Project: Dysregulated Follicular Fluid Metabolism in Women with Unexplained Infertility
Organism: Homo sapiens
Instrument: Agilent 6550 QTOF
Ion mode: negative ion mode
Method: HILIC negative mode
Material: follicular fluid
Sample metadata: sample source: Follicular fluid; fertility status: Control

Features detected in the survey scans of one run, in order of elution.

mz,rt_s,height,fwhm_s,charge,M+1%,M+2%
945.0178,22,1.0e3,18,-,-,-
653.0116,22,7.8e2,14,-,-,-
544.9993,22,7.4e2,23,-,-,-
741.0014,22,7.4e2,23,-,-,-
442.1932,24,7.2e2,25,-,-,-
601.0071,25,8.2e2,12,-,-,-
969.0240,25,8.0e2,14,-,-,-
192.9871,25,7.8e2,24,-,-,-
446.9982,25,7.0e2,12,-,-,-
330.9909,25,6.6e2,13,-,-,-
553.0007,25,6.4e2,18,-,-,-
181.0100,26,1.3e3,29,-,-,-
802.0273,26,6.3e2,16,-,-,-
170.9903,34,8.6e2,13,-,-,-
180.9870,34,8.4e2,29,-,-,-
295.1724,34,8.0e2,21,-,-,-
309.1150,34,7.7e2,13,-,-,-
559.0043,34,7.1e2,22,-,-,-
882.0227,34,6.8e2,10,-,-,-
603.0061,34,6.7e2,13,-,-,-
522.9909,34,6.7e2,16,-,-,-
813.0065,36,8.2e2,17,-,-,-
683.0054,36,7.9e2,16,-,-,-
309.0444,36,7.3e2,15,-,-,-
439.2758,36,6.4e2,13,-,-,-
504.9999,36,6.1e2,15,-,-,-
402.1289,37,1.3e3,23,-,-,-
388.9865,37,7.5e2,31,-,-,-
571.0014,37,7.1e2,23,-,-,-
960.0288,37,6.6e2,30,-,-,-
850.0207,37,6.2e2,43,-,-,-
919.0133,38,8.9e2,25,-,-,-
896.0265,38,7.3e2,11,-,-,-
536.9966,38,7.0e2,10,-,-,-
480.9915,38,6.9e2,10,-,-,-
152.9887,38,6.8e2,19,-,-,-
513.0013,38,6.7e2,12,-,-,-
842.0199,38,6.4e2,14,-,-,-
784.0219,38,6.4e2,16,-,-,-
938.0268,38,6.2e2,21,-,-,-
372.0327,39,8.3e2,29,-,-,-
502.9923,39,8.0e2,19,-,-,-
703.0165,39,7.9e2,25,-,-,-
442.0977,39,7.7e2,21,-,-,-
318.0563,39,7.0e2,40,-,-,-
452.9923,39,6.8e2,17,-,-,-
182.9885,39,6.5e2,15,-,-,-
861.0180,44,9.7e2,39,-,-,-
438.2741,44,7.4e2,19,-,-,-
922.0218,44,6.7e2,10,-,-,-
908.0264,44,6.7e2,32,-,-,-
433.1656,44,6.5e2,13,-,-,-
812.0294,46,7.1e2,10,-,-,-
894.0282,46,6.8e2,22,-,-,-
488.1608,46,6.4e2,22,-,-,-
749.0088,47,1.0e3,18,-,-,-
937.0245,47,9.2e2,41,-,-,-
282.7728,47,8.9e2,39,-,-,-
873.0118,47,8.4e2,18,-,-,-
846.0208,47,7.0e2,31,-,-,-
457.0010,47,7.0e2,16,-,-,-
372.0355,47,6.8e2,18,-,-,-
912.0235,47,6.7e2,33,-,-,-
573.2566,48,9.3e2,13,-,-,-
639.0118,48,8.8e2,18,-,-,-
606.9992,48,7.9e2,19,-,-,-
601.0068,48,7.5e2,13,-,-,-
629.5497,48,6.6e2,20,-,-,-
488.9998,48,6.2e2,11,-,-,-
309.1129,49,9.2e2,19,-,-,-
703.0061,49,8.2e2,21,-,-,-
700.8989,49,6.5e2,11,-,-,-
948.0242,49,5.7e2,10,-,-,-
398.1551,50,8.3e2,26,-,-,-
154.9435,50,8.1e2,14,-,-,-
128.9956,51,1.2e3,30,-,-,-
383.1745,51,1.0e3,21,-,-,-
152.0321,51,8.4e2,15,-,-,-
486.9970,51,6.9e2,15,-,-,-
355.1914,51,6.6e2,11,-,-,-
994.0347,51,6.1e2,20,-,-,-
307.1531,51,5.9e2,19,-,-,-
466.2998,57,7.3e2,32,-,-,-
137.0218,59,1.1e3,18,-,-,-
614.9989,59,8.0e2,14,-,-,-
913.0143,59,7.3e2,21,-,-,-
731.5175,61,1.4e3,19,-,-,-
628.9948,61,7.3e2,18,-,-,-
528.9913,61,6.1e2,17,-,-,-
979.0319,74,1.7e3,48,-,-,-
985.0272,74,1.6e3,89,-,-,-
199.8006,74,1.6e3,26,-,-,-
999.0329,74,1.5e3,54,-,-,-
779.0159,74,1.5e3,101,-,-,-
895.0224,74,1.4e3,79,-,-,-
907.0260,74,1.4e3,61,-,-,-
913.0285,74,1.4e3,20,-,-,-
981.0273,74,1.4e3,90,-,-,-
781.0139,74,1.3e3,94,-,-,-
264.9886,74,1.2e3,26,-,-,-
709.0195,74,1.2e3,41,-,-,-
775.0155,74,1.2e3,56,-,-,-
685.0156,74,1.1e3,39,-,-,-
675.0096,74,1.1e3,34,-,-,-
938.0329,74,1.1e3,17,-,-,-
669.0070,74,1.0e3,54,-,-,-
970.0264,74,1.0e3,25,-,-,-
543.0044,74,1.0e3,31,-,-,-
633.0030,74,1.0e3,71,-,-,-
972.0367,74,9.8e2,43,-,-,-
881.0292,77,1.4e3,35,-,-,-
935.0339,77,1.4e3,27,-,-,-
383.3467,77,1.3e3,36,-,-,-
773.0231,77,1.3e3,50,-,-,-
841.0194,77,1.2e3,78,-,-,-
647.0031,77,1.2e3,33,-,-,-
611.0090,77,1.1e3,55,-,-,-
653.0142,77,1.0e3,39,-,-,-
761.0087,77,1.0e3,31,-,-,-
627.0046,77,1.0e3,68,-,-,-
641.0054,77,9.6e2,61,-,-,-
795.0198,81,1.3e3,43,-,-,-
602.9998,81,1.2e3,71,-,-,-
655.0044,81,1.1e3,57,-,-,-
605.0057,81,1.0e3,53,-,-,-
585.0031,81,1.0e3,18,-,-,-
649.0097,81,1.0e3,80,-,-,-
607.0068,81,1.0e3,51,-,-,-
621.0072,81,9.7e2,43,-,-,-
569.0007,81,9.2e2,77,-,-,-
820.0121,81,9.0e2,47,-,-,-
777.0192,86,1.5e3,17,-,-,-
795.6264,86,1.5e3,32,-,-,-
851.0234,86,1.5e3,79,-,-,-
697.0129,86,1.4e3,49,-,-,-
180.9865,86,1.4e3,18,-,-,-
877.0279,86,1.3e3,42,-,-,-
813.0156,86,1.3e3,56,-,-,-
677.0166,86,1.2e3,27,-,-,-
749.5218,86,1.2e3,28,-,-,-
635.0109,86,1.2e3,35,-,-,-
735.0185,86,1.2e3,26,-,-,-
799.0237,86,1.1e3,32,-,-,-
848.0218,86,1.0e3,35,-,-,-
504.9976,86,9.4e2,40,-,-,-
548.9957,86,9.1e2,50,-,-,-
745.5374,91,1.7e3,70,-,-,-
333.1079,91,1.6e3,18,-,-,-
857.6604,91,1.6e3,37,1,67,-
601.3838,91,1.4e3,48,-,-,-
162.8361,91,1.3e3,26,-,-,-
432.0071,95,1.5e3,19,-,-,-
423.0849,95,1.3e3,33,-,-,-
343.1038,100,1.1e3,33,-,-,-
800.5109,100,1.1e3,24,-,-,-
385.1340,104,1.6e3,19,-,-,-
349.1017,104,1.5e3,50,-,-,-
698.9008,104,1.3e3,63,-,-,-
879.5716,104,1.2e3,28,-,-,-
409.3221,109,1.6e3,68,-,-,-
532.9172,109,1.2e3,47,-,-,-
587.4242,114,1.7e3,95,-,-,-
152.0317,114,1.6e3,84,-,-,-
709.4939,114,1.6e3,28,-,-,-
625.0017,114,8.1e2,85,-,-,-
889.0074,119,1.7e3,45,-,-,-
875.0216,119,1.6e3,161,-,-,-
609.4603,119,1.6e3,58,-,-,-
827.0184,119,1.6e3,117,-,-,-
897.0208,119,1.6e3,173,-,-,-
817.0167,119,1.6e3,139,-,-,-
793.0094,119,1.6e3,155,-,-,-
805.0159,119,1.6e3,133,-,-,-
807.0134,119,1.5e3,104,-,-,-
721.0138,119,1.5e3,143,-,-,-
485.3293,119,1.5e3,89,-,-,-
797.0164,119,1.5e3,133,-,-,-
607.4470,119,1.5e3,134,-,-,-
637.0091,119,1.5e3,24,-,-,-
639.0056,119,1.5e3,75,-,-,-
609.0025,119,1.4e3,102,-,-,-
739.0133,119,1.4e3,156,-,-,-
689.0128,119,1.3e3,81,-,-,-
647.0077,119,1.3e3,37,-,-,-
643.0100,119,1.3e3,116,-,-,-
667.0056,119,1.3e3,137,-,-,-
729.0113,119,1.3e3,59,-,-,-
687.0094,119,1.2e3,187,-,-,-
677.0086,119,1.2e3,117,-,-,-
665.0113,119,1.2e3,93,-,-,-
653.0076,119,1.2e3,42,-,-,-
617.0031,119,1.2e3,77,-,-,-
619.0015,119,1.1e3,29,-,-,-
873.0179,123,1.7e3,197,-,-,-
917.0248,123,1.7e3,138,-,-,-
855.0121,123,1.7e3,176,-,-,-
847.0124,123,1.7e3,50,1,71,-
885.0117,123,1.6e3,90,-,-,-
841.0123,123,1.6e3,37,-,-,-
843.0160,123,1.6e3,82,-,-,-
771.0139,123,1.6e3,139,-,-,-
645.0043,123,1.6e3,22,-,-,-
137.0251,123,1.6e3,60,-,-,-
731.0112,123,1.6e3,97,-,-,-
691.0130,123,1.5e3,91,-,-,-
833.0182,123,1.5e3,87,-,-,-
683.0100,123,1.5e3,70,-,-,-
735.0100,123,1.5e3,89,-,-,-
789.0138,123,1.5e3,91,-,-,-
767.0146,123,1.4e3,76,-,-,-
707.0079,123,1.4e3,128,-,-,-
713.0117,123,1.4e3,69,-,-,-
773.0067,123,1.4e3,74,-,-,-
751.0111,123,1.4e3,181,-,-,-
998.0316,123,1.3e3,26,-,-,-
723.0146,123,1.3e3,86,-,-,-
709.0097,123,1.1e3,36,-,-,-
136.8882,128,1.3e3,167,-,-,-
856.5905,134,1.4e3,23,-,-,-
832.5802,140,1.4e3,23,-,-,-
778.5397,140,1.3e3,28,-,-,-
168.0287,140,1.1e3,23,-,-,-
215.0188,145,1.3e3,56,-,-,-
443.3010,145,1.2e3,50,-,-,-
453.3845,145,8.4e2,39,-,-,-
584.4431,151,1.4e3,99,-,-,-
616.2754,151,1.2e3,81,-,-,-
125.8962,151,1.1e3,29,-,-,-
602.2920,151,1.0e3,33,-,-,-
461.3543,151,9.9e2,75,-,-,-
395.3082,151,7.5e2,45,-,-,-
566.3346,156,1.2e3,54,-,-,-
598.4940,156,1.1e3,65,-,-,-
489.2685,156,8.9e2,71,-,-,-
582.3078,156,8.3e2,45,-,-,-
568.3526,163,1.4e3,61,-,-,-
614.2573,163,1.2e3,45,-,-,-
271.2221,163,1.1e3,32,-,-,-
612.2498,163,9.9e2,59,-,-,-
394.2790,163,9.2e2,80,-,-,-
749.0030,163,8.6e2,43,-,-,-
613.4422,163,7.8e2,45,-,-,-
668.9995,163,7.0e2,27,-,-,-
564.3210,169,1.6e3,60,-,-,-
563.4222,169,1.3e3,103,-,-,-
555.3736,169,9.0e2,43,-,-,-
478.3880,169,8.6e2,39,-,-,-
793.0161,169,8.4e2,61,-,-,-
283.2587,169,8.2e2,65,-,-,-
615.4532,169,7.7e2,43,-,-,-
448.0021,173,1.6e3,34,-,-,-
561.4057,173,9.9e2,56,-,-,-
856.0184,173,7.3e2,43,-,-,-
427.2075,179,1.1e3,21,-,-,-
617.4657,179,8.0e2,39,-,-,-
665.0124,179,7.8e2,62,-,-,-
422.3283,184,1.3e3,104,-,-,-
357.0829,184,1.2e3,87,-,-,-
351.1212,184,1.0e3,21,-,-,-
559.3909,184,1.0e3,44,-,-,-
919.0133,184,9.9e2,58,-,-,-
630.9582,184,9.1e2,71,-,-,-
362.1314,184,8.8e2,36,-,-,-
397.1564,190,1.4e3,21,-,-,-
646.2105,190,1.1e3,54,-,-,-
647.0059,195,7.7e2,56,-,-,-
585.3525,195,7.4e2,38,-,-,-
598.4599,200,1.7e3,144,-,-,-
482.3061,200,1.5e3,87,-,-,-
609.4626,200,1.3e3,97,-,-,-
381.2251,200,1.3e3,123,-,-,-
435.3052,200,1.3e3,85,-,-,-
483.3091,200,1.2e3,104,-,-,-
503.3410,200,1.2e3,31,-,-,-
797.0014,200,1.0e3,44,-,-,-
373.8964,200,8.8e2,44,-,-,-
459.1638,200,8.2e2,64,-,-,-
896.0141,200,7.5e2,49,-,-,-
855.0208,205,9.6e2,30,-,-,-
146.8627,205,8.2e2,50,-,-,-
343.1038,205,7.9e2,36,-,-,-
323.1007,205,7.8e2,52,-,-,-
571.3381,205,7.7e2,44,-,-,-
681.0095,205,6.9e2,39,-,-,-
250.0349,210,1.6e3,131,-,-,-
168.8318,210,1.3e3,121,-,-,-
485.3760,210,1.2e3,32,-,-,-
371.0991,210,1.1e3,120,-,-,-
877.0117,210,9.9e2,62,-,-,-
471.1606,210,9.6e2,77,-,-,-
335.9224,210,9.2e2,31,-,-,-
525.4405,210,8.5e2,59,-,-,-
660.9995,210,7.8e2,54,-,-,-
723.0042,210,7.2e2,42,-,-,-
507.3532,215,1.3e3,27,-,-,-
325.0098,215,1.1e3,75,-,-,-
487.3294,215,9.2e2,70,-,-,-
174.8245,215,8.5e2,17,-,-,-
144.8657,215,8.1e2,63,-,-,-
740.9998,215,8.1e2,27,-,-,-
417.2933,215,7.6e2,24,-,-,-
607.0058,215,7.3e2,28,-,-,-
613.0046,215,7.2e2,47,-,-,-
920.0229,215,6.7e2,23,-,-,-
481.3442,218,1.7e3,56,-,-,-
627.5489,218,1.3e3,175,-,-,-
735.0106,218,1.0e3,23,-,-,-
510.3767,218,8.5e2,13,-,-,-
222.9748,218,8.4e2,13,-,-,-
310.1709,218,8.3e2,38,-,-,-
841.0074,218,7.9e2,23,-,-,-
188.0515,218,7.6e2,26,-,-,-
172.8266,223,1.6e3,121,-,-,-
487.1566,223,1.3e3,120,-,-,-
317.0870,223,1.2e3,102,-,-,-
115.9173,223,1.2e3,58,-,-,-
566.4408,223,1.0e3,94,-,-,-
270.7925,223,9.3e2,44,-,-,-
959.0086,223,8.4e2,31,-,-,-
605.4307,223,7.9e2,63,-,-,-
638.9969,223,7.6e2,30,-,-,-
469.3732,225,1.7e3,53,-,-,-
230.0070,225,1.4e3,18,-,-,-
331.0938,225,1.1e3,70,-,-,-
369.1224,225,1.1e3,38,-,-,-
202.0495,225,1.0e3,116,-,-,-
644.2364,225,8.9e2,25,-,-,-
234.9156,225,8.9e2,53,-,-,-
611.4775,225,7.9e2,44,-,-,-
255.8173,226,1.3e3,179,-,-,-
414.1373,226,1.1e3,107,-,-,-
348.0820,226,1.0e3,53,-,-,-
402.1247,226,8.8e2,18,-,-,-
361.0966,226,7.9e2,33,-,-,-
623.0050,226,7.9e2,13,-,-,-
601.0041,226,7.0e2,14,-,-,-
169.8299,227,1.5e3,149,-,-,-
423.0843,227,1.3e3,122,-,-,-
125.8960,227,1.3e3,56,-,-,-
171.0148,227,1.2e3,56,-,-,-
505.3423,227,1.1e3,55,-,-,-
316.0557,227,1.1e3,70,-,-,-
771.0011,227,8.6e2,17,-,-,-
430.1328,227,7.9e2,65,-,-,-
116.9252,228,1.2e3,106,-,-,-
479.3304,228,1.1e3,54,-,-,-
574.4871,228,9.6e2,38,-,-,-
118.0269,228,8.5e2,31,-,-,-
866.0271,228,7.8e2,32,-,-,-
461.3211,232,1.7e3,142,-,-,-
536.3946,232,1.3e3,107,-,-,-
486.2174,232,1.2e3,80,-,-,-
242.9819,232,1.1e3,23,-,-,-
669.4467,232,9.2e2,53,-,-,-
602.5187,232,8.8e2,45,-,-,-
266.9821,232,7.7e2,45,-,-,-
571.3298,232,7.5e2,12,-,-,-
780.0264,232,7.0e2,19,-,-,-
580.9581,236,1.7e3,31,-,-,-
136.8594,236,1.3e3,147,-,-,-
611.0018,236,7.6e2,37,-,-,-
365.2544,237,1.7e3,12,-,-,-
747.0028,237,1.3e3,71,-,-,-
232.9198,237,1.2e3,34,-,-,-
268.7954,237,1.2e3,72,-,-,-
167.8325,237,1.1e3,91,-,-,-
275.0477,237,1.0e3,86,-,-,-
512.3945,237,8.5e2,44,-,-,-
641.0022,237,8.1e2,21,-,-,-
262.9890,237,7.9e2,44,-,-,-
960.0245,237,7.1e2,8,-,-,-
485.3758,238,1.1e3,13,-,-,-
703.0153,238,1.1e3,25,-,-,-
761.0068,238,9.6e2,102,-,-,-
171.8271,238,9.2e2,56,-,-,-
561.4054,238,7.7e2,8,-,-,-
177.0366,239,1.2e3,32,-,-,-
128.9955,239,1.1e3,64,-,-,-
137.0294,239,9.8e2,50,-,-,-
551.3881,239,9.1e2,14,-,-,-
786.0235,239,6.9e2,15,-,-,-
326.0227,240,1.1e3,113,-,-,-
357.0814,240,1.1e3,27,-,-,-
129.0133,240,9.6e2,101,-,-,-
215.0184,243,1.2e3,40,-,-,-
246.0027,243,1.1e3,16,-,-,-
743.0028,243,1.0e3,22,-,-,-
992.0330,243,9.1e2,23,-,-,-
577.0035,243,8.5e2,18,-,-,-
346.8649,243,8.1e2,14,-,-,-
309.1131,246,1.5e3,135,-,-,-
397.2196,246,1.2e3,18,-,-,-
371.8992,246,1.1e3,50,-,-,-
839.0239,246,1.1e3,12,-,-,-
759.0198,248,1.1e3,32,-,-,-
441.3493,248,1.1e3,22,-,-,-
732.0165,248,9.0e2,30,-,-,-
864.0156,248,8.1e2,11,-,-,-
424.0882,249,1.4e3,80,-,-,-
843.0129,249,1.2e3,31,-,-,-
